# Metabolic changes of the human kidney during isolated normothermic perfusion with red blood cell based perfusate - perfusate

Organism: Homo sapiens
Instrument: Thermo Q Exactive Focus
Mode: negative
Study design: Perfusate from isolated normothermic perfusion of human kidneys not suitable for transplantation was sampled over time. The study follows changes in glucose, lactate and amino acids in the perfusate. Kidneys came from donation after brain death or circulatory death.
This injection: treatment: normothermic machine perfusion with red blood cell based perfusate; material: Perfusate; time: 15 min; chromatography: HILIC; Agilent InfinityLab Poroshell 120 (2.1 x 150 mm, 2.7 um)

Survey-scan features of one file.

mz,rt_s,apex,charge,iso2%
119.000,1064,5.0e4,-,-
105.019,1064,1.4e5,-,-
78.958,1064,1.5e5,-,-
76.970,1065,7.2e4,-,-
175.020,1065,1.1e5,-,-
119.071,1065,4.4e4,-,-
96.977,1066,9.2e4,-,-
76.970,1067,6.4e4,-,-
175.018,1069,1.3e5,-,-
174.899,1069,4.3e4,-,-
125.900,1070,3.8e4,-,-
140.986,1071,9.0e4,-,-
175.020,1071,1.3e5,-,-
78.958,1072,1.4e5,-,-
174.895,1072,1.3e5,-,-
119.000,1072,5.2e4,-,-
119.070,1073,4.3e4,-,-
123.022,1073,7.4e4,-,-
78.958,1074,1.4e5,-,-
171.103,1074,1.4e5,-,-
174.892,1075,7.8e4,-,-
175.005,1076,3.1e4,-,-
119.000,1076,5.3e4,-,-
125.900,1077,4.1e4,-,-
175.018,1078,1.4e5,-,-
119.069,1078,5.7e4,-,-
78.958,1079,1.4e5,-,-
92.034,1079,2.6e5,-,-
140.986,1079,8.6e4,-,-
78.958,1080,1.4e5,-,-
174.893,1080,9.8e4,-,-
76.970,1080,6.6e4,-,-
174.894,1082,1.3e5,-,-
119.000,1082,5.0e4,-,-
115.040,1084,1.3e5,-,-
151.061,1084,4.8e4,-,-
157.087,1085,9.3e4,-,-
175.021,1085,5.6e4,-,-
76.970,1085,6.3e4,-,-
125.900,1086,3.3e4,-,-
174.896,1087,1.3e5,-,-
119.001,1087,5.4e4,-,-
130.060,1088,3.1e4,-,-
129.019,1088,2.3e5,-,-
78.958,1088,1.3e5,-,-
174.900,1088,4.2e4,-,-
305.875,1089,4.4e4,-,-
78.958,1093,1.3e5,-,-
119.070,1093,4.7e4,-,-
125.900,1094,3.1e4,-,-
174.899,1097,4.4e4,-,-
96.977,1097,1.0e5,-,-
342.947,1098,4.6e4,-,-
120.035,1099,1.5e5,-,-
124.040,1099,6.4e4,-,-
76.970,1099,6.9e4,-,-
118.999,1101,4.8e4,-,-
175.017,1101,1.1e5,-,-
256.871,1101,5.6e4,-,-
385.007,1101,3.7e4,-,-
76.970,1102,6.2e4,-,-
245.015,1102,1.1e5,-,-
228.004,1103,1.0e5,-,-
78.958,1104,1.2e5,-,-
434.833,1105,4.1e4,-,-
76.970,1105,6.6e4,-,-
119.071,1105,4.7e4,-,-
174.895,1106,1.1e5,-,-
119.001,1106,5.5e4,-,-
228.009,1106,3.2e4,-,-
129.056,1106,2.2e5,-,-
175.020,1107,1.0e5,-,-
229.002,1107,7.9e4,-,-
335.848,1108,3.5e4,-,-
125.900,1109,3.7e4,-,-
119.071,1111,4.6e4,-,-
174.893,1111,8.8e4,-,-
76.970,1111,7.5e4,-,-
125.900,1111,3.5e4,-,-
78.958,1111,1.1e5,-,-
174.899,1112,3.3e4,-,-
184.994,1112,1.1e5,-,-
180.900,1112,8.3e4,-,-
173.072,1112,5.9e4,-,-
420.925,1113,3.1e4,-,-
76.970,1114,7.4e4,-,-
119.071,1115,4.7e4,-,-
464.036,1115,1.6e5,-,-
236.920,1115,8.1e4,-,-
334.848,1115,2.1e5,-,-
196.895,1115,8.8e4,-,-
78.959,1116,7.1e4,-,-
324.937,1116,6.6e4,-,-
175.017,1117,8.8e4,-,-
96.977,1118,1.1e5,-,-
125.900,1119,4.2e4,-,-
412.826,1119,3.5e4,-,-
293.997,1119,4.4e4,-,-
76.970,1120,7.7e4,-,-
372.971,1120,4.9e4,-,-
368.944,1120,7.8e4,-,-
430.836,1120,5.7e4,-,-
156.005,1121,1.9e5,-,-
148.973,1122,3.8e4,-,-
125.900,1122,3.7e4,-,-
76.970,1122,7.2e4,-,-
331.910,1123,8.1e4,-,-
372.867,1123,5.4e4,-,-
352.859,1124,2.8e5,1,-
314.897,1124,3.9e4,-,-
175.017,1125,7.2e4,-,-
175.019,1125,7.4e4,-,-
111.000,1125,5.9e4,-,-
119.069,1125,5.3e4,-,-
156.998,1126,2.9e5,-,-
76.970,1126,7.2e4,-,-
125.900,1126,3.5e4,-,-
158.951,1126,3.3e4,-,-
119.069,1128,4.8e4,-,-
202.035,1128,3.8e4,-,-
294.993,1128,1.8e5,-,-
110.976,1128,3.4e4,-,-
136.991,1129,6.9e4,-,-
174.893,1129,6.1e4,-,-
158.952,1129,3.6e4,-,-
390.878,1129,6.9e4,-,-
119.000,1129,5.0e4,-,-
356.907,1129,4.7e4,-,-
125.900,1129,4.1e4,-,-
306.926,1129,3.5e4,-,-
76.970,1130,8.7e4,-,-
96.977,1130,1.2e5,-,-
114.936,1130,3.8e4,-,-
253.933,1131,1.0e5,-,-
140.986,1131,1.0e5,-,-
79.956,1131,3.1e4,-,-
288.082,1132,8.3e4,-,-
125.900,1132,3.9e4,-,-
158.952,1132,3.8e4,-,-
174.893,1132,4.2e4,-,-
118.999,1132,3.7e4,-,-
348.103,1133,1.3e5,-,-
408.888,1133,1.0e5,-,-
332.084,1133,1.5e5,-,-
235.923,1133,1.0e5,-,-
254.931,1133,7.4e4,-,-
119.070,1133,5.2e4,-,-
313.900,1133,4.7e4,-,-
298.895,1133,3.9e4,-,-
122.025,1133,3.3e4,-,-
167.983,1135,2.1e5,-,-
119.001,1135,4.6e4,-,-
343.995,1135,2.0e5,-,-
294.890,1135,1.5e5,-,-
428.911,1135,4.4e4,-,-
76.970,1136,8.7e4,-,-
350.861,1136,4.2e4,-,-
168.980,1136,1.5e5,-,-
265.148,1137,8.4e4,1,-
125.900,1137,5.0e4,-,-
118.999,1137,4.9e4,-,-
174.894,1138,5.1e4,-,-
288.082,1138,7.7e4,-,-
175.020,1138,5.1e4,-,-
157.005,1139,1.0e5,-,-
254.938,1139,4.7e4,-,-
76.970,1139,8.8e4,-,-
119.001,1140,4.6e4,-,-
119.070,1141,4.1e4,-,-
96.960,1142,9.8e4,-,-
125.900,1142,3.7e4,-,-
174.894,1142,4.8e4,-,-
96.977,1143,1.2e5,-,-
76.970,1143,9.8e4,-,-
156.012,1143,6.3e4,-,-
118.999,1143,4.3e4,-,-
167.987,1144,5.4e4,-,-
96.977,1145,1.3e5,-,-
213.964,1145,5.2e4,-,-
78.958,1145,4.6e4,-,-
288.949,1145,3.5e4,-,-
357.103,1146,3.3e4,-,-
76.970,1147,1.1e5,-,-
167.057,1148,1.9e5,-,-
112.955,1148,4.1e4,-,-
221.066,1149,5.8e4,-,-
188.059,1149,4.3e4,-,-
190.035,1149,3.5e4,-,-
125.900,1150,4.8e4,-,-
96.977,1152,1.3e5,-,-
285.919,1152,6.0e4,-,-
270.889,1152,4.2e4,-,-
76.970,1154,1.1e5,-,-
289.076,1155,2.3e5,1,-
78.958,1155,3.8e4,-,-
139.007,1155,4.4e4,-,-
388.893,1155,3.9e4,1,-
316.045,1157,8.4e4,-,-
292.087,1157,8.1e4,-,-
270.062,1157,4.9e4,-,-
158.952,1157,9.2e4,-,-
76.970,1158,9.7e4,-,-
216.854,1158,8.2e4,-,-
284.920,1158,2.8e5,-,-
197.903,1158,4.1e4,-,-
78.959,1159,3.2e4,-,-
125.900,1159,4.5e4,-,-
96.977,1160,1.2e5,-,-
109.041,1161,1.5e5,-,-
236.929,1161,9.0e4,-,-
96.977,1163,1.3e5,-,-
119.070,1164,4.7e4,-,-
174.899,1165,5.0e4,-,-
125.900,1166,4.0e4,-,-
272.063,1167,1.2e5,-,-
96.977,1167,1.3e5,-,-
424.077,1167,3.8e4,-,-
140.986,1168,7.6e4,-,-
196.910,1168,9.3e4,-,-
273.883,1169,1.5e5,-,-
125.900,1170,3.9e4,-,-
96.977,1170,1.4e5,-,-
290.107,1170,4.1e4,-,-
119.069,1171,4.3e4,-,-
147.946,1172,4.6e4,-,-
119.070,1172,4.1e4,-,-
76.970,1173,1.0e5,-,-
123.022,1173,7.2e4,-,-
119.000,1174,4.5e4,-,-
436.059,1176,9.7e4,-,-
119.001,1177,4.2e4,-,-
132.030,1177,3.2e4,-,-
125.900,1178,4.1e4,-,-
186.077,1180,9.6e4,-,-
96.977,1181,1.4e5,-,-
125.900,1182,4.0e4,-,-
615.174,1184,7.5e4,-,-
348.934,1184,5.2e4,-,-
96.977,1185,1.4e5,-,-
76.970,1185,1.2e5,-,-
119.001,1186,4.0e4,-,-
125.900,1190,4.2e4,-,-
229.119,1190,7.3e4,-,-
96.977,1190,1.4e5,-,-
125.900,1192,4.1e4,-,-
96.977,1193,1.3e5,-,-
119.000,1193,4.0e4,-,-
79.956,1193,3.3e4,-,-
232.979,1194,1.6e5,-,-
368.081,1195,1.3e5,-,-
140.986,1195,6.1e4,-,-
96.977,1196,1.4e5,-,-
76.970,1196,1.3e5,-,-
248.989,1196,4.2e4,-,-
220.971,1197,6.8e4,-,-
556.156,1197,6.5e4,-,-
292.115,1197,4.1e4,-,-
187.072,1197,3.7e4,-,-
119.070,1197,3.8e4,-,-
249.987,1197,3.4e4,-,-
137.035,1199,3.2e4,-,-
119.069,1200,4.1e4,-,-
96.977,1202,1.4e5,-,-
125.900,1203,3.9e4,-,-
119.000,1205,3.9e4,-,-
96.977,1205,1.5e5,-,-
168.050,1207,1.4e5,-,-
119.069,1207,3.7e4,-,-
237.950,1207,1.3e5,-,-
173.957,1207,1.1e5,-,-
96.977,1207,1.3e5,-,-
119.001,1208,3.8e4,-,-
96.977,1209,1.5e5,-,-
76.970,1209,1.3e5,-,-
96.977,1213,1.4e5,-,-
125.900,1214,3.8e4,-,-
140.986,1216,5.4e4,-,-
96.985,1216,4.1e4,-,-
157.976,1218,6.1e4,-,-
236.953,1218,1.0e5,-,-
214.022,1218,3.7e4,-,-
140.986,1220,5.2e4,-,-
232.924,1220,4.0e4,-,-
125.900,1222,3.3e4,-,-
209.934,1222,3.1e4,-,-
244.961,1223,7.8e4,-,-
76.970,1224,1.3e5,-,-
151.026,1225,1.2e5,-,-
96.977,1226,1.5e5,-,-
557.150,1226,4.0e4,-,-
364.055,1226,8.6e4,-,-
76.970,1227,1.3e5,-,-
313.931,1227,5.9e4,-,-
304.079,1227,5.4e4,-,-
125.900,1228,3.4e4,-,-
154.947,1228,1.3e5,-,-
76.970,1229,1.3e5,-,-
555.154,1229,2.2e5,-,-
96.977,1229,1.4e5,-,-
119.069,1230,3.4e4,-,-
96.977,1231,1.5e5,-,-
76.970,1232,1.3e5,-,-
76.970,1234,1.5e5,-,-
125.900,1236,3.2e4,-,-
96.977,1237,1.5e5,-,-
153.992,1238,3.9e4,-,-
96.977,1241,1.4e5,-,-
210.931,1242,1.2e5,-,-
237.871,1242,3.5e4,-,-
125.900,1242,3.1e4,-,-
96.977,1244,1.5e5,-,-
76.970,1246,1.4e5,-,-
96.977,1248,1.5e5,-,-
76.970,1252,1.4e5,-,-
125.900,1252,3.2e4,-,-
96.977,1253,1.4e5,-,-
125.900,1254,3.1e4,-,-
96.977,1256,1.5e5,-,-
577.136,1259,3.6e4,-,-
370.061,1260,1.5e5,-,-
221.066,1260,7.1e4,-,-
144.975,1260,7.0e4,-,-
95.980,1261,2.4e5,-,-
96.977,1261,1.5e5,-,-
76.970,1262,1.5e5,-,-
96.977,1265,1.4e5,-,-
96.977,1269,1.4e5,-,-
308.060,1269,1.1e5,-,-
188.965,1272,3.4e4,-,-
143.915,1279,8.8e4,-,-
163.008,1279,3.1e4,-,-
162.893,1282,3.6e4,-,-
96.977,1286,1.5e5,-,-
234.872,1286,3.4e4,-,-
140.986,1287,4.6e4,-,-
240.871,1288,4.9e4,-,-
76.970,1291,1.4e5,-,-
96.977,1293,1.3e5,-,-
98.967,1293,6.8e4,-,-
324.052,1294,6.1e4,-,-
96.977,1296,1.3e5,-,-
238.870,1298,3.5e4,-,-
96.977,1300,1.4e5,-,-
96.977,1303,1.4e5,-,-
96.977,1309,1.3e5,-,-
336.898,1311,6.3e4,-,-
174.956,1312,5.3e4,-,-
174.956,1316,4.7e4,-,-
468.030,1317,5.5e4,-,-
76.970,1318,1.5e5,-,-
96.977,1326,1.3e5,-,-
322.055,1328,1.5e5,-,-
140.986,1333,4.2e4,-,-
118.927,1335,6.7e4,-,-
167.837,1338,7.1e4,-,-
140.986,1338,4.5e4,-,-
76.970,1341,1.3e5,-,-
96.977,1342,1.3e5,-,-
126.905,1343,3.9e4,-,-
248.080,1346,3.8e4,-,-
228.205,1346,3.2e4,-,-
325.184,1347,7.1e4,-,-
198.954,1349,6.9e4,-,-
134.973,1349,9.0e4,-,-
275.935,1349,3.6e4,-,-
118.005,1350,4.0e4,-,-
96.977,1351,1.2e5,-,-
171.831,1351,4.1e4,-,-
257.939,1351,3.9e4,-,-
199.170,1353,7.8e4,-,-
96.977,1354,1.2e5,-,-
158.939,1354,8.9e4,-,-
215.138,1354,3.7e4,-,-
150.075,1354,3.5e4,-,-
123.022,1357,3.2e4,-,-
159.075,1358,5.8e4,-,-
192.078,1359,3.8e4,-,-
96.977,1360,1.0e5,-,-
137.072,1360,5.1e4,-,-
96.986,1360,7.6e4,-,-
123.989,1360,6.9e4,-,-
183.097,1361,6.9e4,-,-
101.981,1362,3.2e4,-,-
147.056,1362,3.2e4,-,-
132.900,1363,5.7e4,-,-
96.977,1364,1.1e5,-,-
209.130,1364,3.5e4,-,-
83.033,1365,1.1e5,-,-
87.045,1365,9.1e4,-,-
160.935,1365,4.3e4,-,-
253.217,1366,1.2e5,-,-
404.014,1366,5.8e4,1,-
316.890,1366,5.1e4,-,-
206.163,1366,3.3e4,-,-
176.983,1367,8.7e4,-,-
145.077,1367,1.0e5,-,-
84.009,1368,1.1e5,-,-
114.934,1368,9.6e4,-,-
206.942,1369,2.5e5,-,-
270.088,1369,7.9e4,-,-
